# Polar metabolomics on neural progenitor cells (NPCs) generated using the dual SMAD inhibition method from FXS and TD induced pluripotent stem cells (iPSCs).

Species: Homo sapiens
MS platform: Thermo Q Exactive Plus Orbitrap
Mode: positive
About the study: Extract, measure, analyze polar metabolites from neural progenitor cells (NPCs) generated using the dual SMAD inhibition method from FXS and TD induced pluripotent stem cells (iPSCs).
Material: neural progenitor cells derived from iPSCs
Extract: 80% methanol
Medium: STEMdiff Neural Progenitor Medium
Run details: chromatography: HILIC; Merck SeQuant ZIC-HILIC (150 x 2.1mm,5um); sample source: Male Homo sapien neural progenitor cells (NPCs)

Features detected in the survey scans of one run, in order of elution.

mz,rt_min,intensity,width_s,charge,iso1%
196.097,2.44,5.3e5,6,-,-
281.138,2.44,5.0e5,6,-,-
105.070,2.44,5.0e5,6,-,-
176.107,2.44,4.6e5,4,-,-
342.171,2.44,4.4e5,6,-,-
192.159,2.44,4.3e5,6,-,-
85.029,2.44,4.2e5,6,-,-
132.081,2.44,3.5e5,4,-,-
402.212,2.44,3.1e5,9,-,-
490.286,2.44,2.9e5,6,-,-
231.170,2.44,2.3e5,4,-,-
370.202,2.44,2.3e5,7,-,-
118.065,2.44,2.1e5,9,-,-
188.092,2.44,1.7e5,7,-,-
186.112,2.44,1.5e5,10,-,-
142.086,2.44,1.3e5,16,-,-
418.389,2.46,5.5e5,11,1,28
232.227,2.46,3.6e5,19,-,-
330.191,2.46,2.0e5,6,-,-
229.155,2.49,1.9e5,23,-,-
754.535,2.49,1.9e5,14,-,-
809.585,2.49,1.5e5,26,-,-
204.123,2.49,1.4e5,17,-,-
780.551,2.51,1.4e5,7,-,-
798.540,2.51,1.2e5,10,-,-
302.305,2.53,2.0e5,23,-,-
835.666,2.53,7.1e4,23,-,-
418.352,2.56,5.6e5,24,1,25
186.058,2.58,9.5e4,36,-,-
766.536,2.58,6.5e4,24,-,-
222.053,2.61,1.8e5,10,-,-
132.121,2.61,9.4e4,96,-,-
388.393,2.61,7.7e4,39,-,-
198.053,2.63,2.5e5,11,-,-
172.097,2.63,1.1e5,57,-,-
212.164,2.63,7.2e4,10,-,-
190.053,2.65,2.0e5,26,-,-
162.058,2.65,1.9e5,21,-,-
155.107,2.68,8.3e4,71,-,-
281.116,2.70,2.3e5,31,-,-
544.457,2.70,1.2e5,131,-,-
204.069,2.70,9.1e4,23,-,-
312.167,2.70,8.7e4,104,-,-
338.341,2.70,8.5e4,10,-,-
664.457,2.70,7.4e4,14,-,-
101.060,2.70,7.1e4,16,-,-
116.053,2.70,6.2e4,11,-,-
178.108,2.73,6.1e4,23,-,-
138.091,2.75,8.8e4,16,-,-
231.207,2.77,2.3e5,26,-,-
168.123,2.77,1.1e5,24,-,-
160.116,2.77,1.1e5,168,-,-
156.138,2.77,1.0e5,173,-,-
208.100,2.77,8.3e4,70,-,-
239.128,2.77,6.6e4,17,-,-
216.123,2.77,4.8e4,11,-,-
151.096,2.80,4.4e5,21,-,-
103.087,2.80,7.8e4,10,-,-
531.408,2.80,7.5e4,41,-,-
140.071,2.80,6.5e4,11,-,-
260.185,2.80,5.7e4,9,-,-
215.154,2.82,6.0e5,6,-,-
246.139,2.82,5.1e5,6,-,-
100.076,2.82,3.3e5,199,-,-
231.120,2.82,3.1e5,6,-,-
279.093,2.82,2.7e5,7,-,-
502.498,2.82,2.4e5,17,-,-
157.079,2.82,1.8e5,6,-,-
262.113,2.82,1.6e5,13,-,-
168.069,2.82,1.4e5,9,-,-
213.160,2.82,1.3e5,118,-,-
240.268,2.82,1.2e5,30,-,-
133.086,2.82,1.1e5,17,-,-
242.185,2.82,1.1e5,21,-,-
185.128,2.82,1.0e5,14,-,-
344.228,2.82,8.8e4,86,-,-
105.111,2.82,8.3e4,14,-,-
101.035,2.82,7.1e4,6,-,-
174.112,2.82,6.4e4,14,-,-
379.238,2.84,6.1e5,178,-,-
250.086,2.84,4.0e5,24,-,-
91.054,2.84,3.6e5,34,-,-
172.133,2.84,2.0e5,117,-,-
305.157,2.84,1.7e5,17,-,-
83.082,2.84,1.4e5,24,-,-
232.076,2.84,1.0e5,26,-,-
299.100,2.84,9.8e4,21,-,-
182.190,2.84,9.7e4,46,-,-
120.056,2.84,9.4e4,21,-,-
150.066,2.84,7.1e4,24,-,-
117.074,2.84,5.4e4,14,-,-
171.185,2.87,1.1e5,36,-,-
159.157,2.87,1.0e5,123,-,-
228.196,2.87,8.7e4,147,-,-
213.123,2.87,5.6e4,21,-,-
174.022,2.89,1.5e5,19,-,-
143.082,2.89,1.3e5,103,-,-
116.053,2.92,8.9e4,151,-,-
813.619,2.92,5.7e4,14,-,-
118.123,2.94,8.8e4,173,-,-
